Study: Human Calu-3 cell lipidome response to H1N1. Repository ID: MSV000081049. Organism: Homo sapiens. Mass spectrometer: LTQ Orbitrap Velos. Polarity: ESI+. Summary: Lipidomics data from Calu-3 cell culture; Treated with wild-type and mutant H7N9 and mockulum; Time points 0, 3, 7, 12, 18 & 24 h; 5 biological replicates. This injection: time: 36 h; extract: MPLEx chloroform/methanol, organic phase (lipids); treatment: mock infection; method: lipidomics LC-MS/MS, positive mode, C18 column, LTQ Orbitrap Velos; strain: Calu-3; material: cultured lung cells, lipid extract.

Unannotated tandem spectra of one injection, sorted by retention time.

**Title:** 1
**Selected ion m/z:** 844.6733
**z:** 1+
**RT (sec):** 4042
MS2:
> 184.0080 = 100
> 185.0094 = 6
> 186.0842 = 3
> 462.4589 = 14
> 562.3387 = 3
> 588.5381 = 3
> 593.1917 = 8
> 608.7925 = 3
> 720.8212 = 4
> 785.6990 = 32
> 811.5444 = 3
> 826.7662 = 10
> 835.5442 = 6

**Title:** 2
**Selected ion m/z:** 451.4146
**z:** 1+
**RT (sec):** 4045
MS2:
> 107.0547 = 4
> 109.1436 = 10
> 111.1195 = 7
> 121.1003 = 6
> 123.1256 = 8
> 137.1604 = 6
> 149.1121 = 6
> 151.1598 = 5
> 165.1921 = 5
> 177.2265 = 6
> 185.1937 = 5
> 247.3103 = 5
> 265.1924 = 5
> 289.3497 = 7
> 307.3418 = 11
> 321.3842 = 6
> 377.3964 = 100
> 378.4527 = 7
> 415.4695 = 8
> 433.3971 = 40
> 434.9162 = 4
> 443.1324 = 5

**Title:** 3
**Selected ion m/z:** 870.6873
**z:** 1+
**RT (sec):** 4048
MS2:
> 183.9919 = 100
> 460.0063 = 9
> 461.2079 = 16
> 462.1987 = 48
> 463.2755 = 12
> 464.5633 = 14
> 492.4746 = 6
> 531.5305 = 6
> 541.3658 = 9
> 542.3870 = 11
> 543.4495 = 7
> 545.0057 = 11
> 558.3152 = 21
> 602.5002 = 6
> 724.9222 = 10
> 746.8658 = 25
> 766.2335 = 7
> 810.8199 = 6
> 811.6149 = 11
> 827.9701 = 6
> 852.0609 = 10
> 852.8226 = 11

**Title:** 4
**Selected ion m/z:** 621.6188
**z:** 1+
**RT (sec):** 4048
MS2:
> 113.1253 = 13
> 127.1500 = 18
> 151.0713 = 12
> 155.1556 = 33
> 169.0841 = 31
> 183.2285 = 42
> 211.2295 = 31
> 225.2383 = 41
> 239.2958 = 59
> 253.2743 = 32
> 263.2886 = 9
> 267.3310 = 11
> 281.3399 = 52
> 297.3622 = 44
> 309.2369 = 84
> 347.3694 = 88
> 365.3510 = 100
> 381.3538 = 18
> 565.2263 = 22
> 579.3694 = 12
> 603.7264 = 34
> 604.6310 = 34

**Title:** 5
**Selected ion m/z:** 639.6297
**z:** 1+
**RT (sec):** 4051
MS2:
> 283.2118 = 38
> 284.3496 = 25
> 311.2997 = 33
> 312.3708 = 19
> 337.1461 = 5
> 387.3519 = 19
> 401.4370 = 10
> 443.4287 = 6
> 493.2418 = 5
> 523.5319 = 5
> 536.4423 = 5
> 555.6110 = 4
> 568.3813 = 7
> 580.3244 = 6
> 583.4458 = 4
> 596.8334 = 6
> 603.6631 = 6
> 604.4633 = 13
> 621.6658 = 100
> 622.5885 = 35
> 623.9178 = 12
> 630.4429 = 9

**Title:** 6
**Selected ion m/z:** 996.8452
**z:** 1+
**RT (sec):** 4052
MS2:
> 221.1472 = 10
> 295.1499 = 10
> 313.2252 = 38
> 369.1013 = 8
> 425.4151 = 25
> 535.5110 = 27
> 537.5795 = 100
> 553.5525 = 16
> 555.5535 = 38
> 563.7074 = 11
> 581.6161 = 6
> 589.6401 = 8
> 605.5679 = 6
> 658.7097 = 20
> 714.5336 = 6
> 737.6276 = 12
> 740.5870 = 7
> 936.7632 = 11
> 961.9475 = 21
> 978.1624 = 15
> 978.9932 = 42
> 979.9286 = 12

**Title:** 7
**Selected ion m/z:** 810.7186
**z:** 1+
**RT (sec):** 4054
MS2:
> 109.1017 = 3
> 120.9669 = 4
> 146.9816 = 28
> 164.0072 = 3
> 184.0730 = 100
> 207.9979 = 10
> 264.2679 = 18
> 294.3165 = 4
> 494.1650 = 3
> 605.5447 = 8
> 627.5265 = 10
> 751.5558 = 4

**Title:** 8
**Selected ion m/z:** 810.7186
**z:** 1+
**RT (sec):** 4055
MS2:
> 184.0701 = 11
> 392.6553 = 23
> 413.2438 = 8
> 482.2975 = 7
> 502.6622 = 6
> 528.4039 = 9
> 529.4668 = 8
> 530.7939 = 13
> 545.4520 = 11
> 556.8810 = 7
> 612.6465 = 6
> 630.7170 = 100
> 632.9277 = 9
> 648.7661 = 47
> 712.8235 = 8
> 748.8944 = 7
> 751.7256 = 75
> 752.6674 = 12
> 766.9001 = 16
> 792.6864 = 12
> 802.1500 = 21
> 808.3318 = 10

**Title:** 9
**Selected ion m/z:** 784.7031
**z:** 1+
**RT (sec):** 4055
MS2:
> 264.3163 = 12
> 374.3334 = 13
> 439.2588 = 11
> 488.0507 = 28
> 502.5644 = 78
> 509.3855 = 12
> 518.5507 = 9
> 528.4672 = 9
> 529.6788 = 30
> 530.6279 = 15
> 556.4879 = 16
> 601.5403 = 17
> 626.8477 = 23
> 669.5928 = 10
> 714.9434 = 10
> 724.5927 = 28
> 725.5161 = 100
> 726.9915 = 9
> 756.9237 = 11
> 766.7798 = 29
> 772.3037 = 24
> 782.8787 = 19

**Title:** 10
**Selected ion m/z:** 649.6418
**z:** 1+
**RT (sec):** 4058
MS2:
> 149.1611 = 5
> 151.1469 = 3
> 166.1296 = 3
> 193.2145 = 3
> 194.1995 = 4
> 234.2406 = 3
> 240.2451 = 3
> 248.2693 = 5
> 261.2697 = 3
> 262.3301 = 3
> 291.3094 = 3
> 298.2899 = 6
> 304.3267 = 3
> 373.4385 = 18
> 374.3963 = 47
> 375.3811 = 41
> 391.4258 = 31
> 392.4040 = 100
> 393.4111 = 73
> 631.6254 = 7

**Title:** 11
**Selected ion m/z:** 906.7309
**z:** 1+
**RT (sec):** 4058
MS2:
> 183.9891 = 100
> 283.2469 = 7
> 592.4014 = 11
> 723.7383 = 11
> 765.8959 = 8
> 845.7131 = 4
> 846.7111 = 14
> 847.7423 = 69
> 863.5410 = 9
> 888.7866 = 3

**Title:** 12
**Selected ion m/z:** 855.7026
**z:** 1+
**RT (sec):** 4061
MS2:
> 183.9753 = 100
> 185.0315 = 14
> 796.7456 = 4

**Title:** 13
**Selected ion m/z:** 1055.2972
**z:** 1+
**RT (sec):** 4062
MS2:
> 282.0135 = 15
> 355.1271 = 31
> 392.3967 = 14
> 429.2402 = 16
> 490.3053 = 16
> 575.5719 = 17
> 576.4633 = 16
> 607.6345 = 23
> 784.7570 = 14
> 870.6396 = 18
> 872.8333 = 30
> 902.8672 = 23
> 940.6073 = 19
> 994.1422 = 18
> 995.8684 = 34
> 997.7931 = 34
> 1020.9489 = 19
> 1026.2148 = 25
> 1027.1241 = 31
> 1036.0662 = 17
> 1038.0199 = 100
> 1038.9963 = 79

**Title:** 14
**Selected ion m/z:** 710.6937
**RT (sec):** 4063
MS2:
> 251.0279 = 3
> 297.2364 = 2
> 301.2388 = 2
> 302.3398 = 2
> 452.5089 = 2
> 454.1651 = 4
> 467.3454 = 2
> 471.5279 = 2
> 472.4526 = 3
> 482.4812 = 3
> 564.5591 = 5
> 586.6882 = 3
> 619.0543 = 2
> 626.4401 = 2
> 650.4788 = 9
> 652.6724 = 5
> 655.2930 = 3
> 669.4146 = 7
> 675.7478 = 2
> 692.5701 = 33
> 693.5022 = 16
> 710.6942 = 100

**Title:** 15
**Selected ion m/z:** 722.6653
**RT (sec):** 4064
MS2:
> 133.0857 = 3
> 184.0730 = 100
> 185.0766 = 25
> 186.0774 = 13

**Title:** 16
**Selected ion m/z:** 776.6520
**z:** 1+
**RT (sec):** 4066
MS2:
> 184.0431 = 94
> 287.8463 = 35
> 439.7959 = 24
> 483.5752 = 14
> 542.3353 = 77
> 548.2759 = 38
> 649.4666 = 47
> 652.7142 = 56
> 657.4304 = 100
> 718.8168 = 49
> 730.6632 = 28
> 733.4700 = 42
> 754.1464 = 33
> 758.7806 = 28
> 759.4587 = 29
> 771.9861 = 95

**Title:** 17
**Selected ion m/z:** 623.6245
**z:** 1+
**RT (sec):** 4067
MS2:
> 127.1013 = 22
> 169.1479 = 42
> 170.1676 = 21
> 184.1999 = 22
> 197.2068 = 32
> 198.2157 = 27
> 226.2637 = 30
> 227.1912 = 21
> 239.2733 = 23
> 240.2941 = 43
> 253.1954 = 27
> 298.2946 = 52
> 299.1856 = 22
> 310.2875 = 26
> 347.4108 = 25
> 348.3228 = 66
> 349.3642 = 39
> 365.3148 = 21
> 366.3678 = 69
> 367.3328 = 90
> 567.4598 = 53
> 605.5485 = 100

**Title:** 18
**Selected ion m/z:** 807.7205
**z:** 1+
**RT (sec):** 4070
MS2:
> 121.1015 = 4
> 124.9997 = 5
> 146.9824 = 6
> 184.0730 = 100
> 185.0770 = 26
> 186.0774 = 21
> 240.9451 = 4
> 300.0249 = 4
> 326.2256 = 3
> 362.0288 = 3
> 389.9413 = 3
> 780.8587 = 4
> 784.5428 = 3

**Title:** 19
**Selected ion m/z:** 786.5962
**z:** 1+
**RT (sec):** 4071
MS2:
> 184.0713 = 100
> 223.1400 = 4
> 256.2806 = 5
> 392.4362 = 15
> 395.4720 = 5
> 420.2868 = 5
> 423.4905 = 7
> 503.5118 = 6
> 504.5932 = 22
> 516.7666 = 4
> 633.2318 = 5
> 649.4250 = 4
> 658.9584 = 4
> 669.4680 = 4
> 697.6558 = 3
> 727.6227 = 10
> 728.4503 = 5
> 731.1146 = 12
> 743.8463 = 7
> 745.7700 = 5
> 750.8821 = 10
> 768.7659 = 23

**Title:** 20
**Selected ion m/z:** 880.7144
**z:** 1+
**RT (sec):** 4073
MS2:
> 184.0008 = 100
> 283.2982 = 4
> 697.6936 = 3
> 739.7618 = 9
> 820.6987 = 40
> 821.6556 = 82
> 837.7389 = 20

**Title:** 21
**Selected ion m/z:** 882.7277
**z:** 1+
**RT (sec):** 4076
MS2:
> 184.1082 = 100
> 184.9897 = 18
> 235.2701 = 7
> 564.9126 = 19
> 599.5892 = 24
> 600.4693 = 11
> 601.5831 = 39
> 626.5467 = 6
> 703.8965 = 9
> 741.7562 = 16
> 758.5844 = 15
> 761.7346 = 9
> 821.4772 = 15
> 822.5469 = 35
> 823.7257 = 94
> 825.7452 = 13
> 839.7362 = 8
> 844.8240 = 10
> 865.9275 = 29
> 875.4794 = 9
> 879.3448 = 14
> 880.6478 = 7

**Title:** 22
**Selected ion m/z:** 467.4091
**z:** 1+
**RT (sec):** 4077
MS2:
> 109.0312 = 21
> 123.0777 = 15
> 137.1087 = 20
> 139.1259 = 6
> 155.0536 = 84
> 183.1263 = 20
> 193.2453 = 6
> 211.2522 = 29
> 213.1860 = 3
> 221.2242 = 8
> 239.1408 = 100
> 240.1789 = 3
> 267.2881 = 17
> 389.1616 = 4
> 463.1029 = 4

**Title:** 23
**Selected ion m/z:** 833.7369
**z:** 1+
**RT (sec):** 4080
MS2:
> 125.0002 = 4
> 184.0730 = 100
> 185.0768 = 24
> 186.0774 = 31
> 187.0810 = 4

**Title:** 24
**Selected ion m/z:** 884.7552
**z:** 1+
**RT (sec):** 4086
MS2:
> 183.9614 = 100
> 437.5006 = 13
> 439.4712 = 13
> 453.3765 = 22
> 455.4522 = 12
> 537.4888 = 71
> 551.5979 = 19
> 565.5528 = 63
> 602.4089 = 13
> 603.6177 = 39
> 605.7047 = 29
> 628.7182 = 18
> 629.6414 = 32
> 631.6615 = 23
> 657.5717 = 25
> 683.7557 = 16
> 743.7957 = 53
> 825.8516 = 21
> 826.6223 = 16
> 866.3513 = 18
> 867.1794 = 12
> 867.8763 = 17

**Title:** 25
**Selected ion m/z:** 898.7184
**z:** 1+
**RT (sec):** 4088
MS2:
> 183.9535 = 100
> 398.3326 = 22
> 464.2871 = 21
> 490.3896 = 34
> 492.4991 = 30
> 520.5318 = 39
> 572.4911 = 22
> 599.5918 = 21
> 605.4764 = 18
> 615.7871 = 71
> 616.6211 = 29
> 621.6748 = 17
> 641.5891 = 20
> 642.8057 = 58
> 660.4487 = 25
> 766.5104 = 18
> 786.7158 = 19
> 838.7797 = 36
> 839.5631 = 74
> 879.8553 = 42
> 880.9871 = 81
> 882.2876 = 23

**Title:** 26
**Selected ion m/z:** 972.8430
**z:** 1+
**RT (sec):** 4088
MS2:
> 537.6243 = 49
> 549.5636 = 15
> 574.5017 = 100
> 603.5872 = 14
> 605.1646 = 25
> 647.8016 = 20
> 648.8041 = 37
> 674.9698 = 15
> 689.9673 = 36
> 691.0526 = 14
> 712.5231 = 13
> 716.7104 = 15
> 718.6042 = 20
> 852.9468 = 20
> 911.7504 = 14
> 913.3230 = 49
> 914.0634 = 14
> 936.6165 = 13
> 941.5386 = 16
> 954.1224 = 61
> 955.0769 = 69
> 955.9241 = 16

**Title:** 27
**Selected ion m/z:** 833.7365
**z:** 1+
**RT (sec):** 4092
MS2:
> 184.0730 = 100
> 185.0766 = 30
> 186.0775 = 18

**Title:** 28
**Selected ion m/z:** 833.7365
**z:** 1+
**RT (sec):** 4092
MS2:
> 184.0088 = 47
> 184.9953 = 36
> 186.1119 = 13
> 311.1259 = 6
> 395.6819 = 4
> 478.2639 = 5
> 513.4586 = 5
> 535.5709 = 5
> 576.4839 = 4
> 590.3837 = 4
> 647.6032 = 5
> 648.2690 = 4
> 649.7200 = 7
> 707.5637 = 15
> 709.5902 = 6
> 720.8552 = 5
> 774.6265 = 7
> 775.7050 = 5
> 777.7795 = 5
> 816.0439 = 7
> 816.6884 = 9
> 833.7406 = 100

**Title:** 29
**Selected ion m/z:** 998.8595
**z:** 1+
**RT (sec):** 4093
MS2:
> 313.2195 = 30
> 339.2999 = 5
> 427.3419 = 22
> 537.5765 = 100
> 555.5466 = 68
> 563.6566 = 26
> 574.5212 = 7
> 581.6343 = 9
> 605.6239 = 12
> 616.5045 = 6
> 652.6982 = 4
> 739.6515 = 9
> 744.5151 = 5
> 852.8420 = 6
> 853.8096 = 4
> 865.7197 = 4
> 938.7454 = 12
> 939.6912 = 4
> 963.9670 = 14
> 980.3612 = 23
> 981.1548 = 32
> 982.1547 = 4

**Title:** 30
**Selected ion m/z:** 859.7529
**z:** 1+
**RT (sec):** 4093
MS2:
> 184.0731 = 100
> 185.0767 = 25
> 186.0775 = 13

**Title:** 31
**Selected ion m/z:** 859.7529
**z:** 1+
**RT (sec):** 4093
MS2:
> 183.9791 = 80
> 185.0089 = 25
> 186.0672 = 16
> 187.0269 = 4
> 603.4819 = 5
> 630.6873 = 4
> 717.6266 = 4
> 718.7695 = 100
> 841.9265 = 9
> 842.8853 = 7

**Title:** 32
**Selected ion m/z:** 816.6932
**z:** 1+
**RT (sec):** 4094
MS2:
> 184.0804 = 54
> 281.0109 = 9
> 357.6913 = 10
> 461.2366 = 12
> 489.1425 = 36
> 519.5159 = 10
> 562.6871 = 20
> 565.2582 = 69
> 588.2068 = 10
> 633.5347 = 12
> 658.5503 = 20
> 693.7087 = 25
> 722.5186 = 9
> 736.8756 = 12
> 743.8304 = 32
> 747.8219 = 33
> 758.7939 = 17
> 759.8584 = 17
> 773.8521 = 8
> 780.0469 = 30
> 782.9570 = 27
> 798.9275 = 100

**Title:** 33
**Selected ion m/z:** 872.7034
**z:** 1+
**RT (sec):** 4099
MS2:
> 184.0388 = 93
> 534.5416 = 29
> 535.4880 = 24
> 536.4593 = 40
> 538.5966 = 27
> 561.2799 = 32
> 562.6207 = 34
> 573.4894 = 18
> 577.6124 = 27
> 578.4912 = 42
> 588.5704 = 28
> 590.4026 = 90
> 615.7650 = 21
> 616.6178 = 95
> 617.3793 = 31
> 619.6217 = 27
> 642.8027 = 15
> 644.7341 = 16
> 687.7068 = 33
> 830.4320 = 19
> 837.2323 = 40
> 854.7592 = 100

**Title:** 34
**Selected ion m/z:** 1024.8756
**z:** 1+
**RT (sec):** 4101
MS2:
> 313.2711 = 8
> 339.2660 = 15
> 388.0981 = 4
> 427.2921 = 14
> 448.0814 = 3
> 563.5433 = 100
> 577.6160 = 3
> 581.5969 = 46
> 686.5246 = 4
> 768.4825 = 4
> 878.1772 = 3
> 878.8845 = 4
> 879.7985 = 3
> 910.8749 = 3
> 964.8408 = 10
> 965.9187 = 4
> 972.0408 = 3
> 978.9922 = 5
> 989.9181 = 19
> 1005.9799 = 15
> 1007.0614 = 17
> 1007.8368 = 4

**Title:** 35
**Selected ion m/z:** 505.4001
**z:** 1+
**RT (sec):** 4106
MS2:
> 155.0078 = 40
> 236.2670 = 20
> 247.2685 = 74
> 253.0127 = 85
> 254.0719 = 60
> 257.1233 = 59
> 268.9560 = 46
> 304.7017 = 47
> 415.6940 = 51
> 417.0550 = 50
> 433.3830 = 66
> 435.2260 = 100
> 485.3894 = 27
> 486.2179 = 45
> 491.4889 = 54

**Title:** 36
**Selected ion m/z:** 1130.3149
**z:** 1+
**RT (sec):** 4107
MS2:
> 283.0722 = 32
> 295.0960 = 16
> 340.9377 = 26
> 355.0438 = 15
> 429.2670 = 15
> 430.1388 = 39
> 518.1866 = 22
> 579.1764 = 25
> 628.7812 = 20
> 647.9875 = 18
> 878.6641 = 83
> 912.0189 = 19
> 929.8104 = 17
> 972.7722 = 29
> 1050.7052 = 36
> 1069.7205 = 39
> 1070.8348 = 44
> 1071.9297 = 15
> 1074.5782 = 23
> 1094.4663 = 22
> 1112.2764 = 100
> 1112.9565 = 42

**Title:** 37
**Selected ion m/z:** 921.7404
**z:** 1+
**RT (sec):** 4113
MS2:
> 339.2855 = 5
> 573.5119 = 6
> 574.4869 = 9
> 575.6437 = 18
> 576.6301 = 20
> 599.5861 = 24
> 600.6497 = 28
> 601.5160 = 16
> 602.5461 = 30
> 621.5028 = 9
> 622.5557 = 14
> 623.6311 = 7
> 624.6440 = 9
> 626.5768 = 8
> 648.5926 = 6
> 650.5927 = 9
> 738.5504 = 19
> 861.6541 = 10
> 862.6935 = 50
> 886.9128 = 8
> 903.9053 = 7
> 904.8441 = 100

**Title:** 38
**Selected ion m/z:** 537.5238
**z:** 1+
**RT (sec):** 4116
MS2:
> 99.1099 = 22
> 141.0427 = 23
> 211.1922 = 38
> 220.1090 = 31
> 221.2623 = 23
> 225.1028 = 52
> 237.2632 = 32
> 238.2479 = 51
> 239.0481 = 62
> 281.8849 = 60
> 285.3423 = 47
> 293.1709 = 60
> 300.6742 = 39
> 313.9339 = 29
> 328.2570 = 59
> 349.4214 = 64
> 370.4453 = 29
> 383.2314 = 28
> 425.1881 = 30
> 445.8237 = 35
> 481.5571 = 22
> 493.3654 = 100

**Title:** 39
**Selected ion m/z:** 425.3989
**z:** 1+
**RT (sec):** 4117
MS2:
> 71.0357 = 13
> 95.0928 = 8
> 127.1523 = 58
> 141.0301 = 57
> 155.1209 = 72
> 165.1903 = 7
> 169.2004 = 56
> 179.2258 = 8
> 183.2349 = 20
> 185.1673 = 13
> 193.2161 = 14
> 229.1958 = 7
> 263.3031 = 99
> 281.3365 = 100
> 332.1807 = 10
> 335.2484 = 7
> 337.3521 = 11
> 342.2163 = 12
> 358.4294 = 9
> 369.4045 = 33
> 372.2794 = 9
> 407.4235 = 27

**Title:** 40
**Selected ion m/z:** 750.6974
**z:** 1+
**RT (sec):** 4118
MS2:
> 184.0731 = 100
> 185.0766 = 27
> 186.0775 = 11
> 361.2755 = 3
> 387.2889 = 7

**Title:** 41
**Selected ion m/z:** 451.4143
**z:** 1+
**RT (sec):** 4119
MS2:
> 95.1254 = 8
> 97.0794 = 12
> 109.1101 = 17
> 111.1347 = 9
> 121.1440 = 13
> 123.1196 = 23
> 135.1637 = 19
> 137.1359 = 12
> 149.1530 = 14
> 163.0981 = 13
> 165.1617 = 9
> 177.0985 = 18
> 179.1635 = 8
> 191.1359 = 7
> 205.2088 = 8
> 209.2231 = 7
> 233.1785 = 12
> 289.2285 = 54
> 307.3250 = 100
> 359.2899 = 19
> 377.3533 = 20
> 433.4556 = 19

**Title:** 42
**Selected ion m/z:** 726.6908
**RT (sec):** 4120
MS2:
> 92.1303 = 11
> 95.0857 = 16
> 106.8919 = 14
> 119.8873 = 12
> 125.0717 = 11
> 193.1767 = 14
> 197.0810 = 100
> 256.2493 = 12
> 337.2723 = 28
> 363.2891 = 52
> 370.4295 = 12
> 384.3149 = 11
> 447.9398 = 13
> 472.6567 = 12
> 532.1648 = 10
> 542.8817 = 13

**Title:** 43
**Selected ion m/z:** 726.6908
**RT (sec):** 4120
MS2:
> 197.1176 = 26
> 313.2305 = 29
> 363.4349 = 28
> 364.2034 = 61
> 365.3305 = 30
> 390.3307 = 47
> 426.3686 = 30
> 451.4437 = 17
> 453.5142 = 57
> 481.3882 = 16
> 562.5103 = 16
> 564.5856 = 19
> 565.6885 = 21
> 585.5103 = 17
> 666.6919 = 18
> 667.6267 = 90
> 691.7836 = 49
> 694.5443 = 16
> 707.6713 = 18
> 708.6195 = 99
> 709.6498 = 100
> 717.8119 = 16

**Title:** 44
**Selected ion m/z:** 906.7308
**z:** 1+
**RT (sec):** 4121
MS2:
> 538.3103 = 24
> 550.4112 = 29
> 596.6704 = 31
> 597.2720 = 15
> 599.5234 = 29
> 623.6896 = 24
> 624.5579 = 29
> 639.8331 = 16
> 655.2548 = 24
> 701.8160 = 24
> 703.9614 = 17
> 723.8734 = 27
> 783.4569 = 65
> 819.1569 = 15
> 821.9037 = 15
> 847.7439 = 100
> 850.6273 = 14
> 863.7047 = 22
> 869.8910 = 19
> 878.9636 = 26
> 888.0372 = 20
> 888.9109 = 64

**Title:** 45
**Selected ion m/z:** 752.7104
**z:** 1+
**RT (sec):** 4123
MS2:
> 339.3290 = 21
> 361.2633 = 27
> 364.2332 = 27
> 389.4243 = 13
> 390.4050 = 6
> 392.2552 = 100
> 451.5533 = 4
> 453.4073 = 24
> 590.5536 = 6
> 591.5790 = 4
> 611.5864 = 7
> 654.4946 = 8
> 694.5386 = 3
> 709.6058 = 8
> 717.7715 = 56
> 734.6636 = 40
> 735.6495 = 40
> 736.5061 = 3

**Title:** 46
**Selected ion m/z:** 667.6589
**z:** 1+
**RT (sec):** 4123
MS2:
> 149.1134 = 47
> 189.1451 = 45
> 217.2094 = 55
> 243.2229 = 47
> 257.2894 = 43
> 269.2686 = 39
> 281.3193 = 38
> 283.2306 = 74
> 285.3212 = 48
> 381.4145 = 54
> 461.4106 = 59
> 473.4129 = 42
> 475.5197 = 71
> 487.4533 = 63
> 489.3541 = 59
> 543.5831 = 71
> 557.6292 = 43
> 571.7276 = 83
> 585.7103 = 93
> 597.5970 = 73
> 649.7068 = 100
> 650.6949 = 100

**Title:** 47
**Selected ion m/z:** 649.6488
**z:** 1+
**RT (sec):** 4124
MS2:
> 157.9961 = 3
> 183.1033 = 4
> 197.2146 = 3
> 199.2223 = 3
> 237.1912 = 5
> 239.2177 = 4
> 253.2698 = 5
> 257.2239 = 3
> 263.0782 = 2
> 293.2515 = 2
> 297.2033 = 3
> 311.2754 = 3
> 333.1776 = 3
> 340.2703 = 2
> 367.3009 = 3
> 375.2449 = 5
> 536.6819 = 2
> 558.3863 = 2
> 579.2573 = 4
> 631.0179 = 4
> 631.7010 = 5
> 649.6580 = 100

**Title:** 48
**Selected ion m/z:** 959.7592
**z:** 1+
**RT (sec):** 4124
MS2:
> 371.4022 = 11
> 464.4650 = 17
> 492.4260 = 16
> 548.5697 = 19
> 574.4171 = 52
> 575.5173 = 36
> 576.6833 = 21
> 577.4543 = 18
> 635.7153 = 12
> 648.6335 = 13
> 673.7371 = 100
> 674.7051 = 26
> 677.7214 = 16
> 697.1459 = 12
> 797.6125 = 11
> 877.7570 = 14
> 899.8208 = 11
> 901.7579 = 21
> 924.8309 = 15
> 941.0134 = 41
> 941.8993 = 27
> 942.7303 = 32

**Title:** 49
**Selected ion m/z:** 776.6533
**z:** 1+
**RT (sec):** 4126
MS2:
> 183.9984 = 100
> 185.0531 = 5
> 591.6567 = 10
> 758.8082 = 8
> 759.7435 = 5

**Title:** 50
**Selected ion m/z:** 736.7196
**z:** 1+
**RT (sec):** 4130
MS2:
> 95.0853 = 4
> 109.0999 = 3
> 124.9993 = 4
> 146.9816 = 7
> 184.0730 = 100
> 185.0768 = 22
> 186.0773 = 9
> 368.3873 = 3
> 718.7417 = 20

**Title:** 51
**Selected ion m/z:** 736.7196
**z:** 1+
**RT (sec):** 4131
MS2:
> 184.0658 = 41
> 185.0680 = 15
> 219.1032 = 17
> 275.7772 = 14
> 369.3732 = 13
> 425.4532 = 21
> 452.3068 = 17
> 463.5630 = 33
> 465.4215 = 27
> 479.5469 = 23
> 484.5349 = 16
> 498.2635 = 20
> 553.3530 = 19
> 591.6522 = 45
> 613.4475 = 23
> 677.1862 = 19
> 694.7196 = 31
> 700.7433 = 22
> 713.7085 = 21
> 716.4050 = 14
> 718.7896 = 100
> 719.6813 = 73

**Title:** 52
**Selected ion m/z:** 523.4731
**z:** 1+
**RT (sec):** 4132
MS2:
> 109.0895 = 2
> 111.0912 = 1
> 123.0212 = 3
> 125.0109 = 1
> 137.0258 = 4
> 151.0722 = 2
> 165.1142 = 1
> 193.1888 = 1
> 211.1588 = 17
> 221.1997 = 2
> 239.1729 = 19
> 265.2719 = 1
> 266.2936 = 1
> 523.4780 = 100

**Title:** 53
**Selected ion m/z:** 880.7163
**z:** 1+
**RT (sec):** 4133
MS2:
> 184.0948 = 100
> 614.6241 = 4
> 697.8013 = 3
> 739.8807 = 3
> 820.7020 = 22
> 821.6942 = 85
> 822.6621 = 3

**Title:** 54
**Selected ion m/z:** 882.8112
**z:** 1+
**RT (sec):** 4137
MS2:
> 184.0143 = 100
> 185.1279 = 4
> 508.4438 = 3
> 535.6980 = 3
> 537.4448 = 14
> 609.6365 = 4
> 822.5542 = 5
> 823.8271 = 4
> 826.8774 = 6
> 847.8523 = 14
> 865.7318 = 7

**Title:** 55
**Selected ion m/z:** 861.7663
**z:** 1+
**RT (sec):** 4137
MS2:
> 95.9157 = 5
> 106.8905 = 6
> 121.1191 = 5
> 184.0730 = 100
> 185.0768 = 23
> 186.0779 = 10
> 198.1001 = 5
> 253.1156 = 4
> 264.9763 = 4
> 389.2155 = 6
> 601.9701 = 5
> 605.5143 = 20
> 607.2117 = 6
> 629.8980 = 5
> 633.5361 = 11
> 672.0344 = 5
> 688.5822 = 6
> 717.2258 = 5
> 807.2339 = 5
> 816.0458 = 4

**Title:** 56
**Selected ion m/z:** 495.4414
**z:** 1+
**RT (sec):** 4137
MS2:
> 109.1456 = 28
> 111.1214 = 8
> 123.0300 = 23
> 125.0648 = 7
> 137.1103 = 14
> 151.1624 = 4
> 165.2125 = 8
> 183.1806 = 59
> 193.1740 = 9
> 211.1035 = 100
> 239.1689 = 69
> 439.2815 = 15
> 440.3560 = 4

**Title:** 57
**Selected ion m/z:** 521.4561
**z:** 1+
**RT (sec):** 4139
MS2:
> 109.0785 = 11
> 120.9923 = 15
> 123.1272 = 14
> 135.0339 = 19
> 137.0268 = 13
> 149.1102 = 12
> 151.0376 = 5
> 163.1345 = 8
> 165.0841 = 7
> 183.1037 = 41
> 209.1870 = 7
> 211.1436 = 56
> 219.0917 = 22
> 237.1768 = 69
> 247.1710 = 25
> 257.1583 = 14
> 265.2163 = 100
> 285.1800 = 38
> 293.1997 = 19
> 313.2436 = 5
> 321.3330 = 20
> 447.4333 = 20

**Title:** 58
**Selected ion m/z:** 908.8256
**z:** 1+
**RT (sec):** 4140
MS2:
> 95.0858 = 4
> 124.9998 = 6
> 184.0730 = 100
> 185.0766 = 16
> 186.0771 = 4
> 283.2627 = 13
> 311.2946 = 9

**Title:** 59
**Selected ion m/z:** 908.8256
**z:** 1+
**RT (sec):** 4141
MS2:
> 184.0586 = 40
> 283.2201 = 100
> 311.3178 = 59
> 312.3654 = 12
> 506.5480 = 10
> 561.5011 = 21
> 563.5461 = 47
> 609.5552 = 12
> 627.4805 = 15
> 651.7046 = 11
> 655.4158 = 13
> 681.4590 = 18
> 767.0471 = 9
> 768.5619 = 21
> 810.8340 = 14
> 848.5493 = 20
> 849.7260 = 93
> 850.8154 = 18
> 885.3239 = 11
> 890.0925 = 19
> 891.0353 = 30
> 891.9022 = 10

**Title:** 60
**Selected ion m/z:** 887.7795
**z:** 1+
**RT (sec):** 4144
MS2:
> 597.7592 = 20
> 605.5997 = 15
> 606.6556 = 21
> 607.6769 = 12
> 609.5200 = 15
> 611.7808 = 19
> 614.7775 = 12
> 621.7551 = 34
> 623.6888 = 26
> 631.6759 = 65
> 632.7108 = 38
> 633.7830 = 100
> 634.8134 = 58
> 635.6218 = 33
> 639.7979 = 14
> 650.4970 = 15
> 651.7068 = 20
> 659.8385 = 20
> 829.4216 = 11
> 846.8961 = 22
> 852.9830 = 21
> 871.1459 = 13

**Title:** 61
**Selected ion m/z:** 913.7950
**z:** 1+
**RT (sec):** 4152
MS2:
> 95.0860 = 3
> 184.0732 = 100
> 185.0767 = 10
> 633.5356 = 4
> 657.5556 = 5
> 913.7890 = 71

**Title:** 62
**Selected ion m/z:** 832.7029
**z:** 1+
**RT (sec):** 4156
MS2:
> 184.0172 = 100
> 185.0729 = 27
> 500.6633 = 10
> 502.3947 = 7
> 525.4852 = 7
> 531.0089 = 5
> 550.7265 = 15
> 575.6521 = 18
> 576.7120 = 22
> 585.5416 = 6
> 591.2722 = 8
> 602.5668 = 6
> 603.6946 = 8
> 604.5695 = 11
> 630.8002 = 8
> 632.6587 = 15
> 659.8059 = 6
> 706.6897 = 13
> 794.8187 = 8
> 795.8855 = 17
> 813.8801 = 7
> 814.8042 = 14

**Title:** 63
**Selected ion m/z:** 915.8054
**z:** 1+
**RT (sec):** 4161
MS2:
> 184.0730 = 100
> 185.0762 = 12
